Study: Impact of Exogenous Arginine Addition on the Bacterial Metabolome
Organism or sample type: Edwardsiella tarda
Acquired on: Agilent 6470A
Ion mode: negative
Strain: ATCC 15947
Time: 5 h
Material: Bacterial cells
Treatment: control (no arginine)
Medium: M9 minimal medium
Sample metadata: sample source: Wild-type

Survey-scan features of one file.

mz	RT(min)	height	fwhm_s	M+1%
189.8570	1.35	1.0e6	7	-
129.9744	1.35	9.3e5	8	-
146.9647	1.36	2.9e6	7	-
207.9188	1.36	1.5e6	7	-
224.9205	1.36	1.2e6	7	-
232.8580	1.36	1.1e6	7	-
234.8551	1.36	8.4e5	7	-
197.8890	1.36	8.4e5	8	-
214.8791	1.36	6.9e5	4	-
191.9452	1.36	6.3e5	7	-
243.8986	1.36	5.4e5	4	-
252.9156	1.37	1.9e6	7	-
242.8867	1.37	1.0e6	7	-
224.8028	1.39	4.7e6	6	-
226.8004	1.39	3.2e6	6	-
316.7388	1.39	7.4e5	4	-
198.8388	1.39	7.4e5	6	-
228.7979	1.39	6.9e5	5	-
215.9040	1.40	3.7e6	4	-
217.9011	1.40	2.2e6	4	-
213.0161	1.40	2.0e6	5	-
283.9384	1.40	1.2e6	5	-
196.8418	1.40	1.1e6	6	-
284.9467	1.40	7.6e5	4	-
251.8811	1.40	6.8e5	4	-
253.0089	1.40	6.6e5	5	-
380.8843	1.40	5.8e5	5	-
253.8780	1.40	5.8e5	3	-
235.9616	1.41	2.3e6	4	-
189.9560	1.41	9.2e5	4	-
225.9328	1.41	8.8e5	4	-
142.9950	1.46	5.0e6	5	-
174.9325	1.46	4.6e6	4	-
173.0056	1.46	1.8e6	3	-
204.9658	1.46	1.8e6	5	-
269.9132	1.46	1.7e6	5	-
164.9035	1.46	1.5e6	4	-
245.8554	1.46	1.3e6	4	-
176.9329	1.46	1.2e6	5	-
204.9434	1.46	1.1e6	3	-
132.9660	1.46	1.0e6	5	-
287.9184	1.46	8.7e5	4	-
367.8611	1.46	8.1e5	4	-
349.8670	1.46	6.9e5	4	-
211.8986	1.46	6.4e5	5	-
178.9283	1.46	5.6e5	4	-
214.9256	1.46	5.6e5	4	-
199.8727	1.47	2.3e6	4	-
336.8582	1.47	2.1e6	6	9
209.9015	1.47	2.0e6	4	-
215.9359	1.47	1.9e6	4	-
157.9301	1.47	1.8e6	4	-
201.8698	1.47	1.5e6	4	-
365.8607	1.47	1.1e6	5	-
217.9349	1.47	8.1e5	4	-
175.9401	1.47	6.8e5	4	-
394.8632	1.47	6.3e5	3	-
190.9767	1.47	6.0e5	4	-
542.0689	1.49	1.7e6	10	18
130.9427	1.53	1.9e6	18	-
181.8963	1.56	6.5e5	199	-
221.9461	1.57	3.7e6	109	-
183.9121	1.57	1.1e6	232	-
216.8528	1.57	7.3e5	45	-
240.9101	1.57	6.3e5	22	-
114.9328	1.59	3.6e6	185	-
140.9848	1.59	9.8e5	210	-
261.8505	1.60	4.0e6	129	-
311.8330	1.60	7.8e5	83	-
174.9253	1.62	7.4e5	20	-
211.9172	1.62	6.0e5	28	-
262.8505	1.62	5.9e5	78	-
150.0408	1.62	5.5e5	8	-
187.8726	1.63	1.4e6	16	-
113.9249	1.63	6.6e5	21	-
100.9323	1.64	2.3e6	162	-
136.8904	1.64	1.1e6	26	-
189.8693	1.64	1.1e6	16	-
304.9470	1.64	9.4e5	10	-
145.9224	1.64	7.3e5	14	-
378.7777	1.64	6.6e5	43	-
165.8933	1.65	1.1e6	27	-
116.9499	1.65	8.3e5	5	-
134.8933	1.66	3.7e6	27	-
163.8962	1.66	3.2e6	27	-
116.9197	1.66	1.7e6	9	-
257.9130	1.68	2.0e6	233	-
145.9298	1.69	1.2e6	140	-
116.9042	1.69	8.0e5	4	-
356.8300	1.70	1.3e6	118	-
118.9313	1.70	5.7e5	148	-
116.9508	1.71	7.6e5	7	-
116.9317	1.73	8.6e5	6	-
113.3445	1.75	1.1e6	3	-
213.9178	1.76	2.0e6	10	-
265.8893	1.76	1.2e6	9	-
343.9049	1.76	6.8e5	6	-
283.8553	1.77	2.7e6	10	-
231.8840	1.77	2.0e6	13	-
210.8830	1.77	1.2e6	9	-
255.8604	1.77	1.2e6	9	-
257.8567	1.77	1.1e6	10	-
293.8841	1.77	1.0e6	9	-
212.8809	1.77	7.7e5	9	-
384.9343	1.77	7.7e5	4	-
111.0186	1.77	5.8e5	310	-
277.8205	1.77	5.7e5	13	-
309.9003	1.78	3.3e6	5	12
285.8523	1.78	1.7e6	9	-
112.6260	1.78	1.5e6	4	-
333.8766	1.78	1.2e6	4	-
351.8426	1.78	1.1e6	5	-
353.8399	1.78	7.7e5	4	-
353.8952	1.78	7.1e5	195	-
154.9728	1.78	7.1e5	20	-
371.9002	1.78	6.7e5	200	-
241.8818	1.78	6.6e5	80	-
259.8554	1.78	5.7e5	59	-
212.9099	1.79	3.1e6	8	-
158.9897	1.79	1.2e6	9	-
361.8715	1.79	6.3e5	6	-
241.9128	1.80	2.7e6	10	-
275.9179	1.80	1.8e6	17	-
197.9621	1.80	1.0e6	7	-
333.8377	1.80	5.6e5	9	-
424.8173	1.80	5.5e5	99	-
239.9023	1.81	3.5e6	236	-
233.8812	1.81	6.9e5	13	-
113.0063	1.83	5.4e6	11	-
113.0088	1.85	7.7e5	4	-
112.9979	1.85	6.8e5	5	-
285.9081	1.86	4.6e6	237	-
273.8267	1.87	1.8e6	13	-
275.8235	1.87	1.7e6	14	-
112.9894	1.89	4.3e6	8	-
335.8904	1.89	6.5e5	197	-
198.9354	1.90	8.7e5	196	-
197.8071	1.91	3.8e6	24	-
195.8100	1.91	3.1e6	25	-
199.8041	1.91	1.8e6	25	-
113.0074	1.93	1.9e6	4	-
112.9616	1.95	1.7e6	8	-
233.9462	1.96	3.5e6	6	-
188.9482	1.96	1.1e6	6	-
218.9815	1.96	8.7e5	7	-
283.9287	1.96	7.7e5	6	-
116.9324	1.96	6.1e5	11	-
146.9817	1.96	5.9e5	6	-
223.9172	1.96	5.6e5	7	-
213.8883	1.96	5.4e5	6	-
157.0105	1.97	3.1e6	6	4
113.0062	1.99	1.7e6	9	-
135.0300	1.99	1.2e6	6	-
113.0076	2.06	8.5e5	14	-
191.0187	2.09	1.1e6	7	-
116.9043	2.19	7.2e5	17	-
265.0480	2.20	2.6e6	7	9
128.0340	2.21	4.5e6	9	6
163.8963	2.27	2.8e6	179	-
165.8933	2.33	9.3e5	178	-
116.9198	2.36	1.6e6	23	-
116.9505	2.38	6.6e5	3	-
112.9892	2.42	6.2e5	15	-
141.0180	2.45	6.0e5	2	-
141.0180	2.48	6.3e5	6	-
116.9035	2.53	6.1e5	12	-
126.9036	2.57	5.7e5	8	-
117.0179	2.63	2.9e6	9	4
116.9501	2.65	6.0e5	9	-
116.9035	2.69	6.1e5	5	-
116.9047	2.78	5.6e5	3	-
116.9513	2.79	5.9e5	5	-
116.9034	2.82	5.9e5	6	-
116.9502	2.88	5.8e5	11	-
116.9198	2.90	1.3e6	23	8
116.9036	2.91	5.8e5	12	-
282.0838	3.42	1.2e6	12	-
267.0725	3.45	8.2e5	16	-
105.0180	3.48	3.5e6	107	-
135.0285	3.48	9.6e5	82	-
116.9209	3.50	1.0e6	3	-
141.0181	3.84	6.5e5	111	-
221.8416	4.05	6.2e5	165	-
255.8217	4.25	1.6e6	156	-
259.8156	4.25	5.5e5	155	-
257.8187	4.34	1.5e6	157	-
141.0180	4.43	5.9e5	4	-
155.8642	4.44	5.9e5	173	-
153.8673	4.53	9.5e5	176	-
141.0180	4.54	6.1e5	8	-
126.0296	4.70	1.6e6	353	-
267.8475	4.71	8.4e5	168	-
112.9978	4.74	8.4e5	224	-
146.9647	4.75	5.7e5	128	-
750.2709	4.75	6.3e5	4	39
221.9461	4.76	3.5e6	21	-
131.0336	4.76	1.4e6	8	-
127.0137	4.76	5.1e6	266	-
116.9198	4.76	1.6e6	8	-
248.9598	4.76	1.1e6	22	-
